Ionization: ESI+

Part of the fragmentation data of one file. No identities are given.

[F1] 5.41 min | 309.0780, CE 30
162.0910 | 69 / 163.0948 | 90 / 172.0192 | 119 / 226.8425 | 81 / 226.8600 | 44 / 309.0785 | 999

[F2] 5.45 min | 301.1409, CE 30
226.8417 | 11 / 226.8547 | 31 / 226.8576 | 22 / 240.2321 | 13 / 245.0784 | 11 / 284.1785 | 8 / 301.1411 | 999

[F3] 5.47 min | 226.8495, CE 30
84.0445 | 420 / 84.0807 | 503 / 110.0712 | 622 / 116.0705 | 484 / 127.1229 | 341 / 135.0916 | 344 / 163.0866 | 431 / 169.0605 | 608 / 209.0918 | 581 / 226.8497 | 999

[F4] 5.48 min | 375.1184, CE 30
199.0865 | 999 / 375.1186 | 397

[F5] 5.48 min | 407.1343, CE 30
214.0735 | 108 / 215.0771 | 72 / 216.0795 | 73 / 226.8458 | 43 / 226.8492 | 63 / 226.8536 | 42 / 229.0970 | 803 / 230.1005 | 527 / 231.1027 | 699 / 407.1358 | 999

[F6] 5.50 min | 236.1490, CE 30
226.8509 | 252 / 236.1498 | 999

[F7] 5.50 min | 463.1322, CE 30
226.8538 | 72 / 463.1323 | 999

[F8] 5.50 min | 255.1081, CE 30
72.0808 | 662 / 84.0808 | 399 / 100.0757 | 434 / 110.0713 | 599 / 123.0553 | 819 / 137.0711 | 644 / 170.0924 | 586 / 226.8436 | 445 / 226.8484 | 999 / 237.0875 | 432

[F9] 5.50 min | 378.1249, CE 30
85.0286 | 17 / 160.0757 | 28 / 161.0792 | 23 / 199.0865 | 403 / 200.0901 | 839 / 201.1025 | 540 / 202.1058 | 999 / 226.8437 | 45 / 226.8492 | 63

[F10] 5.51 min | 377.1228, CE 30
160.0756 | 25 / 199.0865 | 850 / 200.0901 | 510 / 201.0925 | 516 / 201.1023 | 999 / 226.8419 | 32 / 226.8495 | 56 / 226.8544 | 13 / 226.8573 | 24 / 377.1262 | 929

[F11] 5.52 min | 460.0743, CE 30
62.9817 | 36 / 104.9922 | 71 / 118.9714 | 52 / 120.9870 | 28 / 178.9925 | 23 / 221.0031 | 27 / 226.8488 | 58 / 239.0135 | 26 / 321.0556 | 394 / 460.0745 | 999

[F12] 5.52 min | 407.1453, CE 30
214.0735 | 97 / 216.0895 | 124 / 226.8489 | 64 / 229.0970 | 579 / 230.1006 | 392 / 231.0843 | 175 / 231.1015 | 206 / 231.1135 | 999 / 407.1413 | 839 / 407.1454 | 437

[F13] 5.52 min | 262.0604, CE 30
72.0808 | 67 / 84.0807 | 72 / 85.0284 | 67 / 118.0862 | 54 / 136.0756 | 62 / 216.1228 | 135 / 226.8450 | 147 / 226.8619 | 43 / 244.1186 | 121 / 262.0603 | 999

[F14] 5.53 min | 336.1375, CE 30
160.0757 | 478 / 198.0909 | 334 / 213.1022 | 291 / 215.1177 | 999 / 226.8447 | 817

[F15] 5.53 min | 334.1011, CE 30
212.0943 | 44 / 213.1021 | 131 / 226.8489 | 43 / 232.0457 | 57 / 245.0532 | 65 / 245.0730 | 83 / 246.0764 | 121 / 247.0688 | 985 / 289.0789 | 44 / 334.1019 | 999

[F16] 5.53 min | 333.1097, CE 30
213.0979 | 33 / 226.8455 | 30 / 226.8494 | 50 / 230.0508 | 19 / 231.0542 | 53 / 244.0621 | 62 / 245.0742 | 227 / 246.0775 | 860 / 288.0881 | 46 / 333.1093 | 999

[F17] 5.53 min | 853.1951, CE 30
226.8408 | 39 / 226.8573 | 39 / 262.0603 | 741 / 438.0923 | 999 / 853.1829 | 23

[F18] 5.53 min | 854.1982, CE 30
226.8438 | 90 / 262.0602 | 963 / 263.0639 | 442 / 438.0922 | 999 / 439.0956 | 947

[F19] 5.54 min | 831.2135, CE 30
177.0466 | 103 / 204.0576 | 62 / 205.0413 | 150 / 223.0515 | 138 / 226.8399 | 79 / 226.8443 | 488 / 226.8555 | 175 / 226.8600 | 118 / 240.0786 | 257 / 416.1106 | 999

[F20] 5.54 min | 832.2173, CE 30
226.8398 | 844 / 226.8574 | 999 / 416.1095 | 264 / 417.1147 | 184

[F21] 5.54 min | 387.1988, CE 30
70.0652 | 131 / 110.0709 | 42 / 115.0864 | 44 / 116.0706 | 77 / 158.0922 | 65 / 175.1187 | 43 / 185.0553 | 72 / 203.1501 | 51 / 226.8493 | 147 / 387.1987 | 999

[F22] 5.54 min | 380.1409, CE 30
85.0284 | 42 / 148.9642 | 28 / 165.9908 | 92 / 201.1021 | 476 / 202.1056 | 963 / 203.1086 | 318 / 204.1113 | 255 / 226.8491 | 34 / 226.8556 | 34 / 380.1424 | 999

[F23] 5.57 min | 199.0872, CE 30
74.0965 | 15 / 121.0758 | 5 / 163.0865 | 7 / 171.0921 | 12 / 181.0969 | 8 / 184.0627 | 7 / 184.0720 | 5 / 199.0864 | 999

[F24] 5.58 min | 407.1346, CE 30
214.0736 | 94 / 215.0772 | 69 / 216.0793 | 64 / 226.8447 | 81 / 229.0970 | 733 / 230.1006 | 455 / 231.0840 | 87 / 231.1029 | 591 / 407.1353 | 999 / 407.1396 | 359

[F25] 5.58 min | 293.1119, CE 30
84.0809 | 68 / 132.0532 | 41 / 154.0474 | 254 / 155.0508 | 252 / 156.0519 | 323 / 226.8435 | 72 / 293.1117 | 999

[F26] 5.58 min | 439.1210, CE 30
226.8425 | 73 / 439.1195 | 999

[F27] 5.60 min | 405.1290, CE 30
214.0735 | 121 / 226.8445 | 25 / 226.8558 | 18 / 229.0970 | 999 / 405.1291 | 497

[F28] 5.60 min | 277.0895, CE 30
84.0808 | 53 / 109.0759 | 35 / 140.0319 | 61 / 205.0521 | 50 / 216.1132 | 46 / 226.8424 | 45 / 226.8577 | 23 / 232.1447 | 30 / 260.1028 | 33 / 277.0895 | 999

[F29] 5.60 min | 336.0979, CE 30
226.8493 | 128 / 336.0984 | 999

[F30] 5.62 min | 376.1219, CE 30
199.0865 | 569 / 200.0900 | 999 / 226.8425 | 15 / 226.8489 | 20 / 226.8516 | 16 / 376.1219 | 678
